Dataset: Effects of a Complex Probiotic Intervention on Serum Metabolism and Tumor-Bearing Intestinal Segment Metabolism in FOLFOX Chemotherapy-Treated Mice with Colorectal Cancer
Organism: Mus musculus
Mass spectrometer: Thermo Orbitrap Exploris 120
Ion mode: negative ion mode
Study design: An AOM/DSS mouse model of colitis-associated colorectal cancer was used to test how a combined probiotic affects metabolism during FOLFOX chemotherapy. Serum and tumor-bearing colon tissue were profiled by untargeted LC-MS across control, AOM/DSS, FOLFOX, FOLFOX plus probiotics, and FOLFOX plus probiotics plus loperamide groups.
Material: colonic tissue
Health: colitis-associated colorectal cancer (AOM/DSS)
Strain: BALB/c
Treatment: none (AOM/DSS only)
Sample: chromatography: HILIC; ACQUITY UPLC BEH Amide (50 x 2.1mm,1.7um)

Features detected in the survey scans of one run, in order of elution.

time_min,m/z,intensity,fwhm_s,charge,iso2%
2.93,325.088,3.7e5,9,-,-
2.93,414.074,3.6e5,4,-,-
2.93,386.093,3.5e5,3,-,-
2.93,283.028,2.8e5,5,-,-
2.93,218.022,2.7e5,3,-,-
2.93,281.017,2.6e5,3,-,-
2.93,433.156,2.6e5,3,-,-
2.93,335.143,2.5e5,3,-,-
2.93,443.113,2.2e5,7,-,-
2.93,234.975,2.0e5,10,-,-
2.93,359.013,1.7e5,5,-,-
2.94,352.056,3.4e5,4,-,-
2.94,223.081,3.0e5,3,-,-
2.94,219.977,2.9e5,5,-,-
2.94,163.061,2.0e5,10,-,-
2.94,203.999,2.0e5,5,-,-
2.94,282.075,1.8e5,3,-,-
2.95,111.020,2.1e6,2,-,-
2.95,238.049,1.5e6,3,-,-
2.95,236.004,1.0e6,8,1,-
2.95,202.071,7.9e5,3,-,-
2.95,237.087,6.9e5,3,-,-
2.95,224.067,6.2e5,5,-,-
2.95,318.129,5.5e5,3,-,-
2.95,243.061,4.7e5,3,-,-
2.95,226.996,4.1e5,7,-,-
2.95,383.181,3.5e5,2,-,-
2.95,203.067,2.6e5,4,-,-
2.95,213.087,2.4e5,3,-,-
2.95,310.088,2.3e5,3,-,-
2.95,173.056,2.1e5,5,-,-
2.96,244.129,2.1e6,3,-,-
2.96,256.067,1.6e6,3,1,12
2.96,215.128,1.3e6,3,-,-
2.96,173.093,1.0e6,3,-,-
2.96,75.008,1.0e6,11,-,-
2.96,128.071,9.2e5,3,-,-
2.96,272.044,6.7e5,3,-,-
2.96,329.102,5.4e5,3,-,-
2.96,229.082,4.0e5,6,-,-
2.96,390.116,3.9e5,3,-,-
2.96,253.030,3.8e5,7,-,-
2.96,158.118,3.7e5,3,-,-
2.96,345.177,3.7e5,4,-,-
2.96,199.072,3.6e5,3,-,-
2.96,132.030,2.8e5,7,-,-
2.96,245.077,2.8e5,7,-,-
2.96,236.051,2.8e5,6,-,-
2.96,202.108,2.5e5,3,-,-
2.96,215.066,2.0e5,7,-,-
2.96,143.991,2.0e5,4,-,-
2.96,188.056,2.0e5,12,-,-
2.96,215.103,1.9e5,3,-,-
2.96,133.014,1.8e5,5,-,-
2.96,240.035,1.7e5,7,-,-
2.97,171.077,2.3e6,4,1,-
2.97,117.019,9.0e5,4,-,-
2.97,283.067,8.0e5,3,-,-
2.97,72.993,6.1e5,5,-,-
2.97,294.109,6.1e5,3,-,-
2.97,196.061,5.3e5,3,-,-
2.97,123.902,4.5e5,11,-,-
2.97,173.008,4.3e5,10,-,-
2.97,274.140,3.6e5,3,-,-
2.97,410.149,2.9e5,3,-,-
2.97,344.082,2.8e5,3,-,-
2.97,354.044,2.3e5,3,-,-
2.97,142.998,2.2e5,10,-,-
2.97,160.040,2.1e5,3,-,-
2.97,462.219,2.0e5,4,-,-
2.97,198.088,2.0e5,3,-,-
2.98,345.227,1.4e6,2,-,-
2.98,116.035,1.2e6,3,-,-
2.98,162.939,6.3e5,3,-,-
2.98,119.034,5.4e5,3,-,-
2.99,155.020,1.1e6,2,-,-
2.99,208.072,9.0e5,2,-,-
2.99,134.047,7.0e5,3,-,-
2.99,154.036,6.1e5,8,-,-
2.99,139.051,5.6e5,2,-,-
2.99,187.072,5.5e5,3,-,-
2.99,129.019,5.5e5,11,-,-
2.99,190.035,5.2e5,4,-,-
2.99,307.122,4.6e5,4,-,-
2.99,99.008,4.5e5,8,-,-
2.99,147.946,1.9e5,7,-,-
3.01,588.240,2.2e6,2,-,-
3.01,214.048,1.3e6,5,-,-
3.01,407.985,6.5e5,3,-,-
3.01,230.114,6.1e5,3,-,-
3.01,299.001,4.4e5,7,-,-
3.01,246.020,3.5e5,5,-,-
3.01,262.092,3.4e5,2,-,-
3.01,113.024,2.7e5,3,-,-
3.01,310.008,2.1e5,3,-,-
3.02,434.946,8.7e5,5,-,-
3.02,396.978,5.6e5,6,-,-
3.02,336.970,5.5e5,5,-,-
3.02,505.962,5.3e5,3,-,-
3.02,228.063,2.8e5,5,-,-
